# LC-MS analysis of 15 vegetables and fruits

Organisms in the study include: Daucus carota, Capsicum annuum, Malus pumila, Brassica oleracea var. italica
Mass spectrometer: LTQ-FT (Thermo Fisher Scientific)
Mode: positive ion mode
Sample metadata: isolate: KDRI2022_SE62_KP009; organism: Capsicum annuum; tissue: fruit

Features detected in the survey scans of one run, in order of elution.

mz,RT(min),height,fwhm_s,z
210.076,40.26,2.4e4,17,-
436.163,40.26,1.4e4,22,-
378.177,40.26,1.2e4,19,-
1122.362,40.26,1.1e4,32,-
359.169,40.34,1.6e5,19,1
374.228,40.34,7.4e4,19,-
332.218,40.34,7.4e4,19,-
535.181,40.34,4.2e4,32,-
360.213,40.34,4.0e4,29,-
441.222,40.34,3.4e4,25,-
967.413,40.34,1.7e4,37,-
404.227,40.34,1.6e4,32,-
1124.113,40.34,1.5e4,28,-
877.033,40.42,8.9e4,16,-
518.202,40.42,4.8e4,20,1
962.236,40.42,2.0e4,97,-
561.197,40.42,1.2e4,37,-
595.168,40.51,1.5e5,20,1
905.393,40.51,1.2e5,15,-
846.080,40.51,9.5e4,20,-
829.202,40.51,8.1e4,15,-
446.159,40.61,1.5e5,20,-
342.238,40.61,4.1e4,20,-
389.217,40.61,2.3e4,19,-
537.208,40.68,1.4e5,19,-
393.213,40.75,2.0e4,17,-
357.118,40.82,5.4e4,23,-
302.207,40.82,5.2e4,18,-
260.095,40.82,4.9e4,23,-
387.128,40.90,9.4e4,23,-
323.123,40.90,3.1e4,19,-
330.118,40.98,1.8e4,19,-
502.206,41.07,3.7e4,19,2
843.095,41.07,3.1e4,393,-
846.059,41.07,2.1e4,60,-
286.110,41.15,1.1e5,14,-
468.189,41.15,1.0e5,44,1
747.088,41.15,3.4e4,68,-
623.318,41.15,2.7e4,19,-
670.717,41.15,1.4e4,28,-
